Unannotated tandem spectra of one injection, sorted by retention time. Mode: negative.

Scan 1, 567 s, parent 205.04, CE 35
110.90:80%
111.96:4%
143.03:7%
172.93:100%
173.97:4%

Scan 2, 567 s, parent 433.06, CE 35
172.95:2%
191.01:5%
205.08:23%
226.91:2%
338.87:2%
368.88:6%
400.83:100%
401.99:12%
415.06:3%

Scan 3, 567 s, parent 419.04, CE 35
190.94:100%
192.00:5%
211.10:2%
350.89:2%
371.69:2%
386.33:4%
386.93:32%
388.02:5%
400.99:4%

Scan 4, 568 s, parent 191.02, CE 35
110.92:100%
111.99:6%
128.93:2%
146.89:3%
172.90:22%

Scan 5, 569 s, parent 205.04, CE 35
110.94:79%
111.96:4%
142.93:7%
172.90:100%
173.98:4%

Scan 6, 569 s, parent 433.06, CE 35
173.07:3%
190.90:4%
205.03:27%
226.97:3%
368.91:7%
400.85:100%
401.95:13%

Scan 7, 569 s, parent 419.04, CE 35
190.99:100%
191.95:6%
211.06:3%
371.97:2%
372.82:2%
386.88:33%
387.89:4%
400.90:6%

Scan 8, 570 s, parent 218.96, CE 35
160.89:100%
161.97:6%
175.00:3%

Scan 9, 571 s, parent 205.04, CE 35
110.94:83%
112.01:3%
130.96:2%
143.06:9%
172.84:100%
173.93:4%

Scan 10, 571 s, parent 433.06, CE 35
173.00:3%
190.95:3%
205.00:28%
226.81:4%
368.89:6%
400.90:100%
401.94:14%
415.11:2%

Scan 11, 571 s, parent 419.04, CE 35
190.96:100%
192.08:5%
371.84:3%
372.75:5%
373.79:2%
385.74:2%
386.85:35%
387.79:5%
398.97:2%
400.90:6%

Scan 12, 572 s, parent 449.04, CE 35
172.96:6%
205.01:55%
206.07:6%
300.99:6%
345.92:5%
384.82:7%
403.02:91%
416.12:15%
416.84:100%
417.83:18%

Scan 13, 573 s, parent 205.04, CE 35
110.95:88%
111.92:5%
130.84:2%
143.02:8%
172.85:100%
173.93:5%

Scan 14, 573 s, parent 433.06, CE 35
172.85:3%
191.00:3%
204.99:27%
226.89:3%
368.85:6%
400.84:100%
401.86:13%

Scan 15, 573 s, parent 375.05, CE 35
111.05:6%
172.95:7%
204.97:100%
205.99:8%
226.92:3%
256.99:2%
328.99:2%
341.86:2%
342.86:99%
343.82:10%

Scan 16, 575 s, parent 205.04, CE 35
86.96:2%
110.87:100%
111.90:4%
142.96:8%
172.92:95%
173.98:5%

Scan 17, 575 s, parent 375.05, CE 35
111.06:6%
172.95:8%
204.99:100%
205.96:7%
281.07:2%
342.84:82%
343.89:9%

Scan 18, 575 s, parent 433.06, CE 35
173.00:3%
191.02:5%
204.92:38%
206.04:3%
226.86:4%
284.99:2%
368.86:6%
400.82:100%
401.87:13%
414.82:3%

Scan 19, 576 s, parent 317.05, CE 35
129.01:5%
146.97:20%
208.87:3%
212.92:31%
240.98:100%
241.97:9%
243.02:33%
284.82:73%
285.81:8%
298.95:8%

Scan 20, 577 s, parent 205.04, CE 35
86.96:2%
110.90:96%
111.87:4%
128.96:2%
130.97:3%
142.97:8%
172.90:100%
173.93:5%

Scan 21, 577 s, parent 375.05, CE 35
110.97:6%
173.01:7%
204.97:100%
206.08:7%
342.85:71%
343.97:8%

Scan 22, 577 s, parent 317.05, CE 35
114.96:3%
129.00:7%
146.94:32%
212.95:28%
240.93:100%
241.93:8%
243.00:34%
284.77:70%
285.82:7%
298.94:11%

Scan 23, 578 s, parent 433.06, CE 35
172.92:3%
191.05:6%
205.01:45%
206.10:5%
226.99:4%
284.89:2%
347.96:4%
368.97:5%
400.88:100%
402.00:14%

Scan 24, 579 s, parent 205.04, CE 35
110.93:100%
112.00:6%
130.97:2%
142.91:9%
172.93:98%
173.94:6%

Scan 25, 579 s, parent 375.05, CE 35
110.95:5%
172.99:7%
204.92:100%
206.04:6%
329.15:2%
342.91:53%
343.97:6%

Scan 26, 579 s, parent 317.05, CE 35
129.01:17%
146.94:52%
212.95:33%
240.93:100%
241.89:8%
243.00:43%
284.19:5%
284.82:58%
285.87:9%
298.85:28%

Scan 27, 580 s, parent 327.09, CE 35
114.97:4%
129.02:11%
146.91:100%
178.98:6%
191.00:3%
282.86:3%

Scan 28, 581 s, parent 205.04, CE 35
86.92:3%
110.88:100%
111.86:6%
142.94:10%
172.90:92%
173.98:4%
187.05:2%

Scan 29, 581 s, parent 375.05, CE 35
111.06:6%
172.86:6%
204.97:100%
205.94:7%
328.91:3%
342.84:42%
343.92:5%

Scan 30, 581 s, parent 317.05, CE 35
128.96:26%
146.92:78%
205.09:5%
212.97:33%
240.97:100%
242.17:9%
243.08:41%
284.86:56%
285.85:6%
298.92:50%

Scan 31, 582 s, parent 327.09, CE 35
114.97:2%
129.00:13%
146.84:100%
178.97:4%
282.89:3%

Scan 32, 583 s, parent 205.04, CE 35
110.87:100%
111.91:6%
130.89:2%
142.94:10%
172.91:85%
173.88:4%
186.89:3%

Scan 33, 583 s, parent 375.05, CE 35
110.91:7%
172.93:7%
204.95:100%
205.91:6%
329.10:2%
342.88:37%
343.90:3%

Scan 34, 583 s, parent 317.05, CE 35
114.87:8%
128.93:42%
147.02:100%
204.98:11%
212.98:32%
240.97:97%
241.98:8%
242.92:54%
284.78:65%
298.91:67%

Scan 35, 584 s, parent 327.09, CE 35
114.95:4%
129.02:13%
146.90:100%
178.95:4%
258.94:3%
282.87:4%
294.90:2%

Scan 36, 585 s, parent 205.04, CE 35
86.98:2%
110.91:100%
112.01:4%
143.02:9%
172.90:86%
173.98:5%
186.92:3%

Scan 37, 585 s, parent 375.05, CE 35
110.93:6%
172.91:6%
204.99:100%
206.12:7%
329.02:4%
342.85:29%
343.85:4%

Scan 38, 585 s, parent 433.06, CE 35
173.05:6%
190.95:12%
205.02:100%
206.02:5%
347.86:7%
386.87:8%
389.85:4%
396.98:9%
400.89:87%
402.00:11%

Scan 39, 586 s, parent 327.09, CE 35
128.87:10%
146.95:100%
178.91:4%
191.04:3%
242.90:3%
258.88:5%
280.01:3%
280.99:4%
282.98:5%
308.90:5%

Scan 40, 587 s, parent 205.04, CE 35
86.91:2%
110.93:100%
111.99:5%
142.86:9%
172.88:81%
173.94:5%

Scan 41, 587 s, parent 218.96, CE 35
160.89:100%
161.97:6%
174.93:7%

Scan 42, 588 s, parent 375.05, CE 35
110.98:6%
172.96:6%
204.94:100%
205.99:8%
328.08:3%
328.94:6%
329.76:4%
330.86:6%
342.94:23%
343.92:4%

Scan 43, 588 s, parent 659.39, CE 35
599.29:100%
600.34:31%
612.75:3%
613.64:3%

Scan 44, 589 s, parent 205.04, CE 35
110.90:100%
111.92:5%
142.96:9%
172.84:83%
173.85:4%
186.79:2%

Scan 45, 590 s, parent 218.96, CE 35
160.86:100%
161.89:7%
172.83:3%
175.00:2%

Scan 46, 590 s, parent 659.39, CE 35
479.00:2%
599.27:100%
600.27:34%
612.84:2%
613.76:2%

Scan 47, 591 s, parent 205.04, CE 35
86.99:2%
110.93:100%
111.98:6%
130.93:3%
142.93:9%
158.93:2%
172.88:80%
173.93:4%

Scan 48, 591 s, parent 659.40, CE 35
599.27:100%
600.28:36%
612.35:3%
613.10:2%

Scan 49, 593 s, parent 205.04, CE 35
86.95:2%
110.96:100%
111.97:4%
142.99:8%
158.95:2%
172.86:78%
173.96:5%

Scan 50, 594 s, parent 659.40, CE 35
599.33:100%
600.40:34%
613.95:3%

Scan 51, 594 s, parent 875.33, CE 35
625.55:5%
668.12:11%
709.99:24%
727.78:100%
828.04:13%
828.71:74%

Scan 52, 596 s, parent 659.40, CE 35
599.35:100%
600.31:31%
612.84:4%
613.81:3%

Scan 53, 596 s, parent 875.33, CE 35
625.45:3%
668.23:8%
710.10:24%
727.80:100%
728.94:2%
828.25:25%
828.89:77%

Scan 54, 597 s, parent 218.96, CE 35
160.86:100%
161.94:5%
172.80:3%
174.91:3%

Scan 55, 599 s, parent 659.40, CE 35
599.32:100%
600.30:35%
611.65:3%
612.74:3%

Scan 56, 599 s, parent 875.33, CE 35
524.61:3%
625.58:6%
668.05:9%
709.93:21%
727.82:100%
728.94:2%
828.07:11%
828.77:78%

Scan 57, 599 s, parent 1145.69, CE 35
794.10:19%
857.50:15%
979.48:25%
1041.28:79%
1081.41:36%
1096.35:14%
1097.18:40%
1098.14:22%
1098.96:100%
1099.86:24%

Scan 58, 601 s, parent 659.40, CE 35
599.32:100%
600.30:38%
613.86:2%

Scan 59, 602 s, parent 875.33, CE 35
651.06:5%
668.19:10%
709.27:2%
709.93:20%
727.82:100%
728.66:3%
827.93:8%
828.75:78%

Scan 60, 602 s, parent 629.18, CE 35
393.09:6%
469.95:3%
495.00:3%
508.94:5%
513.13:41%
514.11:100%
515.08:20%
582.89:3%
611.01:19%
612.07:6%

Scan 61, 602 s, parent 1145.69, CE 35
857.23:15%
923.66:7%
937.37:11%
1012.30:12%
1041.21:100%
1052.86:7%
1074.92:11%
1081.46:18%
1098.47:18%
1099.28:18%

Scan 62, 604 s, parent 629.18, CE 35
393.03:6%
467.15:3%
470.17:3%
495.13:5%
509.10:6%
513.09:45%
514.09:100%
515.11:20%
611.00:20%
612.10:5%

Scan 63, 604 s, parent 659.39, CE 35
590.66:2%
599.27:100%
600.32:36%
613.18:4%

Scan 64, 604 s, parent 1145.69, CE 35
925.17:6%
968.78:6%
970.70:9%
1015.06:8%
1038.88:6%
1041.14:100%
1058.93:6%
1081.45:10%
1098.53:22%
1099.21:11%

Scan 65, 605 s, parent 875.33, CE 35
625.65:3%
629.12:2%
651.09:6%
652.00:3%
668.06:9%
709.53:2%
710.14:18%
727.78:100%
828.34:25%
828.94:62%

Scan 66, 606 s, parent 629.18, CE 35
393.12:6%
466.92:3%
470.05:5%
494.99:3%
509.12:6%
513.11:47%
514.07:100%
515.14:20%
611.04:17%
612.15:4%

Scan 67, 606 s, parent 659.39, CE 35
599.27:100%
600.28:37%
612.85:3%

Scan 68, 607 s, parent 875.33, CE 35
625.76:2%
651.17:8%
652.22:4%
668.05:10%
710.07:22%
727.87:100%
827.09:2%
828.70:86%

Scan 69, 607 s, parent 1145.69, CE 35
704.92:15%
896.69:25%
1027.31:33%
1041.08:100%
1081.89:16%
1083.13:25%
1092.86:15%
1098.77:93%
1100.30:15%
1123.69:35%

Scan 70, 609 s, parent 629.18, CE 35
377.10:3%
393.08:7%
470.09:4%
495.02:7%
509.07:6%
513.16:55%
514.09:100%
515.16:20%
611.05:25%
612.14:5%

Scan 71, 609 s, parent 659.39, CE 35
599.29:100%
600.30:34%
612.70:2%
613.72:3%

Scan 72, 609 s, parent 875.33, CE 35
625.87:3%
628.91:2%
651.12:6%
652.13:2%
668.11:8%
709.99:18%
727.81:100%
827.35:2%
828.14:7%
828.77:80%

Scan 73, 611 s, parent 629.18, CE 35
393.03:7%
467.16:3%
470.14:3%
495.05:5%
509.12:5%
513.01:45%
514.05:100%
515.06:20%
611.02:22%
612.07:5%

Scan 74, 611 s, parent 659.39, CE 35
599.24:100%
600.30:36%
613.10:5%

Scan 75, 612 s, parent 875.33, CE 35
625.84:4%
651.00:6%
668.09:9%
709.96:20%
727.79:100%
728.80:2%
828.63:69%

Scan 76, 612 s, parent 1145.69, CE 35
977.96:12%
1040.43:8%
1041.11:100%
1098.81:33%
1099.73:5%
1100.35:20%
1113.73:8%
1124.51:7%
1125.26:18%
1127.35:7%

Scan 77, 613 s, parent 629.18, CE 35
377.14:3%
393.05:6%
470.12:3%
495.04:5%
509.08:3%
513.05:43%
514.03:100%
515.04:21%
611.10:18%
612.21:5%

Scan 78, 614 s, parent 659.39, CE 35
599.31:100%
600.34:30%
611.66:3%
613.13:3%

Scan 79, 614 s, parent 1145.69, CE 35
525.11:8%
902.15:8%
1000.01:8%
1041.35:100%
1052.42:7%
1056.89:9%
1079.51:7%
1081.10:10%
1098.46:28%
1099.24:15%

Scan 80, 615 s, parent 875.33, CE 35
625.72:4%
668.13:11%
709.97:21%
727.81:100%
827.95:7%
828.73:78%

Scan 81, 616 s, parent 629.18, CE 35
287.04:3%
393.15:7%
470.09:4%
495.03:4%
509.11:8%
513.14:53%
514.09:100%
515.07:21%
611.01:22%
612.09:6%

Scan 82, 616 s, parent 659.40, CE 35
599.30:100%
600.33:33%
611.79:3%
612.75:4%
613.55:2%

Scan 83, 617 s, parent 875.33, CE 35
524.71:2%
625.79:5%
668.16:9%
710.03:25%
727.78:100%
828.69:83%

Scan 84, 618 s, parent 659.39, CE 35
589.86:3%
599.30:100%
600.30:36%
613.69:3%

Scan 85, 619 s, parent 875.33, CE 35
625.82:2%
651.17:3%
668.07:8%
709.96:23%
727.86:100%
828.12:22%
828.74:64%

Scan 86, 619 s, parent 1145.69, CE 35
857.33:30%
978.89:64%
984.65:24%
1041.21:100%
1081.18:40%
1097.37:35%
1098.63:93%
1099.24:53%
1113.00:32%
1123.33:27%

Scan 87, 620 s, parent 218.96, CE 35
160.87:100%
161.81:6%
172.95:4%
174.96:3%

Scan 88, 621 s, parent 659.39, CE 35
599.29:100%
600.29:32%
613.06:4%

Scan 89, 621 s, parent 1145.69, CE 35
709.39:11%
857.06:12%
1009.61:8%
1041.20:100%
1055.36:16%
1081.56:33%
1097.46:13%
1098.78:41%
1101.39:10%
1122.09:9%

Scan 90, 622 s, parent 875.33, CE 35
625.85:5%
668.07:9%
710.05:27%
727.77:100%
729.02:2%
828.69:90%

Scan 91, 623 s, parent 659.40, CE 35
599.35:100%
600.34:30%
611.77:2%
612.80:3%

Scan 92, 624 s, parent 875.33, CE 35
625.66:5%
668.15:11%
710.01:23%
727.78:100%
828.69:90%

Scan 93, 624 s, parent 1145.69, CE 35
521.07:15%
910.45:17%
937.03:19%
1041.11:100%
1052.60:20%
1063.23:17%
1078.15:22%
1098.52:32%
1099.13:39%
1111.40:14%

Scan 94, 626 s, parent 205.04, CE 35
110.93:14%
172.87:100%

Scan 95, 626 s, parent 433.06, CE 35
226.98:2%
368.99:21%
369.99:2%
400.24:6%
400.86:100%
401.83:13%

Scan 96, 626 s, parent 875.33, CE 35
625.78:2%
629.16:2%
668.08:8%
710.04:21%
727.77:100%
728.63:3%
828.29:14%
828.95:67%

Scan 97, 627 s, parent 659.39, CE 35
452.88:2%
599.34:100%
600.39:31%
613.64:4%

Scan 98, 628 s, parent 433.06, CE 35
226.92:2%
368.84:19%
370.01:2%
400.91:100%
401.97:14%

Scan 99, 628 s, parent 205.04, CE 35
111.00:11%
172.84:100%

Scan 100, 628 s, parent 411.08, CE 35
172.99:25%
204.88:100%
